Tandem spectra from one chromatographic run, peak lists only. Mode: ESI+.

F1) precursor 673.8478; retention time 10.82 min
very strong:
200.950	226.949	265.964
strong:
150.132	197.974	227.961	247.202	266.965	268.949	294.938	336.926	430.919	447.899	540.854

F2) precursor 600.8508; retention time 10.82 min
very strong:
158.963	226.951	362.925	430.914
strong:
160.972	294.943	500.015	502.885	597.597
medium:
158.986	326.907	445.199	530.372	535.365

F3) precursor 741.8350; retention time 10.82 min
very strong:
226.951	265.966	336.933
strong:
129.987	197.968	200.951	203.063	366.897	401.945	404.912	430.920	447.908	515.888	712.068

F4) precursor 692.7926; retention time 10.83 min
very strong:
226.952
strong:
216.923	218.923	220.134	268.953	336.925	338.927	352.900	362.926	495.561
medium:
243.943	285.934	366.962	402.940

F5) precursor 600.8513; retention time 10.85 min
very strong:
226.950	430.913
strong:
158.963	294.945	362.924	395.133	431.918	566.884	587.894
medium:
264.930	325.066	379.184	435.887	561.451

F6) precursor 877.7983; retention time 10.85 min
very strong:
226.949
strong:
217.102	242.932	265.964	306.975	336.924	362.923	401.933	404.906	430.909	469.919	498.898	540.885	608.860

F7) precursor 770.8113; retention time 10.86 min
very strong:
226.976	362.965
strong:
294.971	430.959
medium:
158.981	227.977	248.161	363.971	405.970	431.964	498.951	566.957	634.947
weak:
472.966

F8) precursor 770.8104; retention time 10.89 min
very strong:
226.977	362.968
strong:
294.969	430.961	498.955
medium:
158.980	200.972	227.984	305.092	566.954	632.437	633.283	671.574
weak:
571.258

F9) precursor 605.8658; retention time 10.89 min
very strong:
200.975	226.975	265.992
strong:
130.001	158.985	197.996	207.167	227.985	264.967	266.995	267.106	282.352	336.966	603.526

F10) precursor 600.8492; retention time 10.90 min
very strong:
226.977
strong:
362.976	430.966
medium:
123.957	130.002	158.982	227.981	242.948	294.973	341.188	399.983	498.963	556.358	566.953

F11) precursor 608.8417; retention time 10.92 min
very strong:
200.954	226.954	265.965	336.931	404.923
strong:
158.964	243.025	337.922	405.923	430.926	498.901
medium:
129.984	448.920	474.898

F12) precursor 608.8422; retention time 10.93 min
very strong:
200.954	336.929
strong:
158.968	226.955	265.965	268.946	362.933	404.918	472.911	473.898
medium:
227.955	351.205	405.947	583.878

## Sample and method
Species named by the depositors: Scleractinia
MS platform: maXis
Study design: Scrapings from autonomous reef monitoring structures (ARMS) deployed around Papua New Guinea along a known pH gradient were profiled by LC-MS. The study aims to relate the metabolomes of the reef communities to the pH gradient.
Preparation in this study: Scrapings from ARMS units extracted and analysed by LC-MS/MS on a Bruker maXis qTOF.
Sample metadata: setting: coral reef with pH gradient, Papua New Guinea; material: ARMS unit scrapings; method: maXis qTOF LC-MS
Study: Papua New Guinea pH gradient ARMS
Accession: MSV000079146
